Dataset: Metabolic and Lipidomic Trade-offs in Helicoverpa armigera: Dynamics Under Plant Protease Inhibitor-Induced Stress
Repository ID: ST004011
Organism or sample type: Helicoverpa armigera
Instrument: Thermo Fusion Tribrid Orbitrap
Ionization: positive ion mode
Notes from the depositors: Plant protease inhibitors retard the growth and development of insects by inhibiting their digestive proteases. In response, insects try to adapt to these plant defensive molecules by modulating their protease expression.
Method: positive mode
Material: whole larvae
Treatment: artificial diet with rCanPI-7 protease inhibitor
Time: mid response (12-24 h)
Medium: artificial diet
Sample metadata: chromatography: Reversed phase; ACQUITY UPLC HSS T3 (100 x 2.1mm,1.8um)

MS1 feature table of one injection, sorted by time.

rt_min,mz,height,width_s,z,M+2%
11.78,511.472,4.0e5,25,-,-
11.81,622.540,6.6e5,13,-,-
11.81,691.575,6.0e5,14,-,-
11.81,804.623,3.8e5,8,-,-
11.81,754.406,3.5e5,7,-,-
11.81,705.591,2.9e5,10,-,-
11.83,707.491,1.3e6,7,1,-
11.83,576.535,1.1e6,12,1,-
11.83,702.544,6.3e5,13,1,-
11.83,740.559,4.8e5,17,-,-
11.83,623.544,4.7e5,8,-,-
11.83,768.077,3.5e5,7,-,-
11.86,552.535,8.3e5,13,-,-
11.86,709.515,7.1e5,8,-,-
11.86,663.421,5.3e5,10,-,-
11.86,607.391,5.0e5,8,-,-
11.86,534.525,3.8e5,17,-,-
11.86,715.576,3.4e5,10,-,-
11.86,742.497,3.3e5,7,-,-
11.86,706.497,2.1e5,7,-,-
11.89,1187.751,5.4e5,18,-,-
11.89,794.607,3.7e5,17,-,-
11.95,797.592,1.2e6,8,2,-
11.95,1177.882,4.6e5,8,-,-
11.98,564.507,7.6e5,19,-,-
11.98,809.085,6.9e5,34,-,-
11.98,704.559,4.7e5,19,-,-
11.98,796.077,4.6e5,14,-,-
11.98,610.184,4.3e5,12,-,-
11.98,660.578,4.3e5,13,-,-
11.98,474.430,4.1e5,12,-,-
11.98,197.151,2.2e5,20,-,-
12.00,786.534,1.1e6,25,1,-
12.00,793.184,7.9e5,15,-,-
12.00,584.525,7.6e5,17,-,-
12.00,780.101,6.8e5,15,-,-
12.00,202.078,6.0e5,20,-,-
12.00,537.488,4.4e5,19,-,-
12.00,781.088,3.8e5,31,2,-
12.03,563.504,1.2e6,22,-,-
12.03,593.514,1.1e6,12,1,-
12.03,766.620,5.1e5,15,-,-
12.03,797.625,3.8e5,12,-,-
12.06,768.552,1.3e6,17,-,-
12.06,676.551,1.2e6,14,1,-
12.06,752.558,1.2e6,17,-,-
12.06,580.530,6.4e5,22,-,-
12.06,554.551,5.5e5,17,-,-
12.06,263.237,4.8e5,15,-,-
12.06,729.426,4.7e5,15,-,-
12.06,824.558,4.5e5,34,-,-
12.06,281.247,4.1e5,22,-,-
12.09,759.601,2.6e5,15,-,-
12.12,756.635,7.2e5,14,-,-
12.12,946.770,5.7e5,27,-,-
12.12,786.681,5.1e5,14,-,-
12.12,709.499,5.0e5,12,-,-
12.12,1188.753,3.6e5,30,-,-
12.12,631.470,3.2e5,14,-,-
12.12,620.597,2.0e5,14,-,-
12.14,769.556,5.6e5,15,-,-
12.17,786.657,1.3e6,27,-,-
12.17,596.562,1.0e6,12,1,-
12.17,640.624,8.8e5,10,1,-
12.17,578.551,8.3e5,10,1,-
12.17,774.645,7.5e5,17,-,-
12.17,560.540,7.4e5,10,-,-
12.17,786.669,6.9e5,20,-,-
12.17,514.426,4.8e5,32,-,-
12.17,1181.039,4.2e5,12,1,-
12.17,776.558,4.1e5,12,1,-
12.17,333.300,2.1e5,14,-,-
12.20,780.633,9.5e5,12,-,-
12.20,662.572,8.5e5,12,1,-
12.20,830.638,5.9e5,34,-,-
12.20,920.755,4.6e5,15,-,-
12.20,795.572,4.2e5,16,-,-
12.20,736.576,3.3e5,7,-,-
12.23,948.786,3.4e5,37,1,-
12.23,756.554,3.3e5,30,-,-
12.23,668.655,2.7e5,8,-,-
12.23,603.526,2.3e5,7,-,-
12.23,280.235,2.0e5,20,-,-
12.23,708.495,1.7e5,12,-,-
12.26,758.597,5.9e5,15,-,-
12.26,777.611,5.1e5,16,-,-
12.26,781.590,2.3e5,12,-,-
12.29,749.590,6.8e5,18,-,-
12.29,877.574,5.6e5,21,-,-
12.29,755.605,5.2e5,16,1,-
12.29,870.662,3.3e5,11,-,-
12.29,585.486,2.4e5,12,-,-
12.34,797.614,8.6e5,14,1,-
12.34,838.632,8.0e5,20,1,-
12.34,834.599,6.9e5,28,-,-
12.34,760.628,5.2e5,15,-,-
12.34,533.476,3.9e5,24,-,-
12.34,796.076,3.7e5,7,-,-
12.34,530.457,2.7e5,20,1,-
12.34,831.642,2.6e5,12,-,-
12.34,497.399,2.3e5,24,-,-
12.34,764.556,1.9e5,11,-,-
12.34,547.509,1.5e5,13,-,-
12.37,748.586,1.4e6,13,-,-
12.37,796.583,1.1e6,14,-,-
12.37,767.604,1.1e6,11,1,-
12.37,598.577,9.7e5,13,1,-
12.37,876.571,9.3e5,19,-,-
12.37,565.519,8.5e5,18,1,-
12.37,779.604,8.4e5,11,1,-
12.37,632.559,4.7e5,11,1,-
12.37,629.512,4.7e5,11,-,-
12.37,539.504,4.5e5,11,-,-
12.37,654.604,4.4e5,17,-,-
12.37,597.486,3.1e5,9,-,-
12.37,261.221,2.4e5,9,-,-
12.37,719.607,2.4e5,15,-,-
12.37,644.559,2.2e5,9,-,-
12.37,614.549,2.1e5,9,-,-
12.37,704.559,1.9e5,15,-,-
12.37,651.576,1.7e5,17,-,-
12.37,969.787,1.6e5,20,-,-
12.37,1189.761,1.5e5,38,-,-
12.37,415.357,1.4e5,24,-,-
12.37,852.648,1.4e5,20,-,-
12.37,918.740,1.3e5,17,-,-
12.37,921.760,1.2e5,24,-,-
12.37,805.554,1.1e5,7,-,-
12.40,592.530,1.2e6,18,-,-
12.40,657.507,1.0e6,9,1,-
12.40,1185.008,4.5e5,6,-,-
12.40,516.441,3.9e5,17,-,-
12.40,659.484,2.8e5,9,1,-
12.40,283.263,2.1e5,11,-,-
12.40,809.614,2.0e5,13,-,-
12.40,673.481,1.3e5,9,-,-
12.40,554.514,1.1e5,18,-,-
12.40,944.559,1.1e5,9,-,-
12.40,730.539,9.3e4,18,-,-
12.43,693.564,4.7e5,13,-,-
12.43,1183.060,2.8e5,17,1,85
12.43,602.549,2.6e5,11,-,-
12.43,766.574,7.8e4,13,-,-
12.47,562.556,7.8e5,13,1,-
12.47,633.486,5.5e5,13,1,-
12.47,485.290,5.0e5,18,1,-
12.47,650.572,4.0e5,18,-,-
12.47,685.499,3.7e5,15,-,-
12.47,684.204,3.4e5,15,-,-
12.47,569.514,2.7e5,13,-,-
12.47,685.205,2.6e5,9,-,-
12.47,655.607,2.2e5,17,-,-
12.47,874.787,2.1e5,11,-,-
12.47,683.523,1.7e5,11,-,-
12.47,740.522,1.4e5,29,-,-
12.47,716.523,1.4e5,51,-,-
12.47,499.414,1.3e5,13,-,-
12.47,540.535,9.9e4,17,-,-
12.50,532.473,8.7e5,24,-,-
12.50,480.514,5.8e5,11,1,-
12.50,856.682,4.9e5,11,1,24
12.50,593.534,4.7e5,18,-,-
12.50,800.660,3.7e5,15,-,-
12.50,515.446,3.1e5,11,-,-
12.50,826.634,2.5e5,37,1,-
12.50,566.514,1.7e5,17,-,-
12.50,890.746,1.2e5,42,-,-
12.50,874.715,9.9e4,11,-,-
12.50,943.771,8.1e4,17,-,-
12.53,688.609,1.1e6,17,1,-
12.53,822.598,5.6e5,38,-,-
12.53,796.622,4.4e5,24,-,-
12.53,922.772,2.9e5,29,1,-
12.53,548.504,1.9e5,11,-,-
12.53,666.605,1.7e5,13,-,-
12.53,679.431,1.2e5,13,-,-
12.53,902.818,9.9e4,11,-,-
12.56,756.650,9.5e5,9,1,-
12.56,659.502,8.3e5,15,1,-
12.56,341.305,5.7e5,11,1,-
12.56,711.515,4.4e5,17,1,-
12.56,664.624,1.5e5,9,-,-
12.56,799.631,1.1e5,7,-,-
12.56,726.625,9.3e4,11,-,-
12.56,900.801,9.2e4,7,-,-
12.59,926.745,1.1e6,15,1,-
12.59,669.544,4.5e5,11,-,-
12.59,524.541,2.1e5,13,-,-
12.59,876.730,2.1e5,26,-,-
12.59,429.373,1.6e5,36,-,-
12.62,582.583,8.5e5,13,1,-
12.62,756.557,2.3e5,38,-,-
12.62,797.626,2.2e5,11,-,-
12.62,931.701,1.5e5,20,-,-
12.62,339.345,1.5e5,93,-,-
12.62,924.786,1.0e5,9,-,-
12.65,780.590,1.3e6,16,1,-
12.65,624.593,1.2e6,13,1,-
12.65,668.619,4.3e5,13,1,-
12.65,666.568,2.4e5,9,-,-
12.65,634.575,1.8e5,16,-,-
12.65,635.579,1.3e5,7,-,-
12.65,634.511,1.3e5,14,-,-
12.65,803.680,1.2e5,9,-,-
12.65,950.801,1.1e5,20,-,-
12.68,788.659,8.5e5,13,-,-
12.68,606.583,6.8e5,13,1,-
12.68,658.575,3.0e5,14,1,-
12.68,588.573,2.8e5,13,1,-
12.68,797.613,1.4e5,13,-,-
12.71,576.572,1.5e6,14,1,7
12.71,733.623,1.0e6,13,-,-
12.71,788.673,4.8e5,18,-,-
12.71,795.226,3.0e5,13,-,-
12.71,782.094,3.0e5,16,-,-
12.71,828.651,1.7e5,16,1,-
12.71,656.619,1.1e5,11,-,-
12.74,626.573,9.8e5,13,1,-
12.74,799.609,6.5e5,14,2,-
12.74,197.156,3.3e5,18,-,-
12.74,766.656,2.3e5,16,1,-
12.74,802.570,1.9e5,22,-,-
12.74,788.697,1.7e5,16,-,-
12.74,804.658,1.7e5,11,-,-
12.74,622.578,1.4e5,35,-,-
12.74,197.406,1.3e5,16,-,-
12.74,1120.867,1.3e5,13,-,-
12.74,995.780,1.2e5,16,-,-
12.77,789.577,9.0e5,18,-,-
12.77,616.565,8.1e5,15,1,-
12.77,594.546,7.7e5,26,1,-
12.77,746.606,4.7e5,13,-,-
12.77,826.574,3.9e5,16,-,-
12.77,823.631,3.9e5,13,1,-
12.77,464.143,3.7e5,125,-,-
12.77,631.528,3.7e5,15,1,-
12.77,810.092,3.6e5,14,-,-
12.77,633.508,3.3e5,20,-,-
12.77,811.629,3.1e5,14,-,-
12.77,799.101,2.1e5,14,-,-
12.77,740.640,1.8e5,16,-,-
12.80,788.562,8.3e5,16,1,-
12.80,794.604,7.8e5,13,1,50
12.80,811.101,7.0e5,13,-,-
12.80,832.654,6.1e5,16,1,-
12.80,197.153,5.9e5,18,-,-
12.80,788.550,4.8e5,18,1,-
12.80,797.588,3.7e5,14,-,-
12.80,946.575,2.8e5,11,1,-
12.80,197.404,2.8e5,18,-,-
12.80,804.551,2.2e5,22,1,-
12.80,951.706,1.7e5,37,-,-
12.80,932.704,1.6e5,22,-,-
12.80,1014.562,1.5e5,13,-,-
12.80,467.302,1.4e5,20,-,-
12.80,895.578,1.3e5,20,-,-
12.80,468.390,1.1e5,13,-,-
12.80,311.258,7.3e4,17,-,-
12.83,796.109,4.3e5,9,2,-
12.83,849.609,3.8e5,9,1,-
12.83,823.604,3.5e5,31,2,-
12.83,868.559,2.7e5,13,1,-
12.83,917.595,1.0e5,11,-,-
12.86,652.588,1.0e6,13,1,-
12.86,626.609,9.5e5,13,1,-
12.86,933.717,8.6e5,35,1,-
12.86,660.591,5.9e5,9,-,-
12.86,701.548,5.3e5,7,1,-
12.86,862.630,3.9e5,9,1,-
12.86,657.544,2.8e5,9,-,-
12.86,568.530,2.6e5,22,1,-
12.86,659.524,2.5e5,9,-,-
12.86,295.263,2.5e5,20,-,-
12.86,669.659,2.2e5,11,-,-
12.86,599.501,1.7e5,26,-,-
12.86,710.630,1.6e5,15,-,-
12.86,792.589,1.2e5,7,-,-
12.86,567.535,1.2e5,7,-,-
12.86,678.640,1.1e5,11,-,-
12.89,680.583,1.3e6,13,1,-
12.89,682.635,1.1e6,13,1,-
12.89,620.598,6.8e5,13,1,-
12.89,768.630,5.0e5,11,1,-
12.89,907.701,3.8e5,26,1,-
12.89,1188.035,3.0e5,11,-,-
12.89,354.409,2.4e5,46,-,-
12.89,704.616,2.0e5,9,-,-
12.89,818.645,1.7e5,26,-,-
12.89,670.636,1.1e5,11,-,-
12.92,902.745,9.8e5,20,1,-
12.92,593.598,8.1e5,15,1,-
12.92,608.598,6.4e5,13,1,-
12.92,602.587,5.9e5,13,1,-
12.92,716.641,4.6e5,17,1,-
12.92,908.734,3.8e5,15,1,-
12.92,721.595,2.2e5,17,-,-
12.92,677.486,1.1e5,15,-,-
12.95,597.546,4.4e5,11,1,-
12.95,814.587,2.3e5,13,-,-
12.95,882.719,1.6e5,15,-,-
12.99,687.515,7.0e5,15,1,-
12.99,341.305,5.5e5,13,1,-
12.99,605.551,5.1e5,13,1,-
12.99,758.223,4.8e5,11,1,47
12.99,623.562,3.1e5,9,1,-
12.99,502.316,2.8e5,58,-,-
12.99,997.795,2.2e5,11,1,-
12.99,661.518,2.1e5,17,-,-
12.99,590.587,1.9e5,13,1,-
12.99,980.769,1.3e5,13,-,-
12.99,706.599,1.2e5,15,-,-
12.99,852.730,8.8e4,17,-,-
12.99,203.657,7.4e4,13,-,-
13.02,791.663,1.0e6,19,1,19
13.02,784.683,5.7e5,9,1,-
13.02,877.729,4.8e5,11,-,-
13.02,953.721,2.6e5,28,1,-
13.02,915.774,2.6e5,9,-,-
13.02,713.532,2.2e5,15,1,-
13.02,508.545,1.9e5,11,-,-
13.02,636.505,1.3e5,17,-,-
13.02,871.722,9.4e4,9,-,-
13.05,784.622,1.0e6,15,1,-
13.05,832.703,4.8e5,13,1,-
13.05,596.562,3.9e5,17,1,-
13.05,692.619,3.8e5,17,1,-
13.05,904.602,2.8e5,28,1,-
13.05,642.568,2.5e5,15,1,-
13.05,782.604,2.4e5,15,1,-
13.05,892.760,2.1e5,33,1,-
13.05,668.583,2.0e5,13,1,-
13.05,1006.784,1.9e5,13,1,-
13.05,692.655,1.9e5,9,1,-
13.05,960.803,1.8e5,25,-,-
13.05,894.776,1.6e5,36,-,-
13.05,631.567,1.5e5,11,-,-
13.05,698.255,1.4e5,17,-,-
13.05,899.732,1.1e5,17,-,-
13.05,722.600,9.8e4,15,-,-
13.05,958.788,9.4e4,13,-,-
13.05,856.703,9.4e4,15,-,-
13.05,496.421,7.5e4,17,-,-
13.08,671.559,1.0e6,13,1,12
13.08,610.614,5.9e5,11,1,-
13.08,726.640,5.6e5,13,1,-
13.08,1023.811,1.8e5,19,1,-
13.08,406.329,1.6e5,40,-,-
13.08,948.786,1.2e5,17,1,-
13.08,311.185,1.1e5,38,-,-
13.08,687.533,9.9e4,11,-,-
13.08,806.605,8.8e4,9,-,-
13.08,837.658,8.6e4,21,-,-
13.11,640.624,1.4e6,13,1,11
13.11,661.538,8.7e5,15,1,-
13.11,858.719,7.9e5,25,1,-
13.11,783.637,4.1e5,19,1,-
13.11,628.375,3.4e5,17,1,-
13.11,684.651,2.6e5,9,-,-
13.11,666.639,2.5e5,25,-,-
13.11,918.777,2.0e5,26,1,-
13.11,826.650,2.0e5,15,-,-
13.11,1056.673,1.9e5,15,-,-
13.11,897.716,1.6e5,15,-,-
13.11,696.651,1.4e5,13,-,-
13.11,925.747,1.3e5,25,-,-
13.11,925.690,1.3e5,17,-,-
13.11,632.596,1.3e5,7,-,-
13.11,486.293,1.3e5,58,-,-
13.11,684.615,1.2e5,9,-,-
13.11,952.709,9.7e4,17,-,-
13.11,540.447,6.9e4,13,-,-
13.14,662.607,2.6e5,11,-,-
13.14,604.603,2.4e5,13,-,-
13.14,916.760,1.5e5,21,-,-
13.14,652.624,1.3e5,24,-,-
13.14,1035.613,1.2e5,13,-,-
13.14,1061.629,1.2e5,9,1,-
13.14,820.620,1.2e5,33,-,-
13.17,889.690,5.1e5,15,1,-
13.17,644.596,2.7e5,13,-,-
13.17,863.674,2.4e5,19,1,-
13.17,883.701,2.1e5,19,-,-
13.17,923.731,1.2e5,21,1,-
13.20,878.747,4.7e5,21,-,-
13.20,957.788,2.2e5,39,-,-
13.20,931.679,2.2e5,12,1,-
13.20,659.559,1.8e5,12,1,-
13.20,511.829,8.6e4,36,-,-
13.20,768.672,8.1e4,13,-,-
13.20,650.609,8.1e4,15,-,-
13.20,708.513,7.4e4,13,-,-
13.24,682.599,1.4e6,17,1,-
13.24,776.617,8.9e5,25,1,13
13.24,672.593,8.0e5,12,1,-
13.24,744.593,4.8e5,10,1,-
13.24,887.731,4.7e5,10,-,-
13.24,786.637,4.6e5,25,1,-
13.24,959.804,4.5e5,32,-,-
13.24,654.603,4.2e5,12,-,-
13.24,824.615,3.7e5,13,1,-
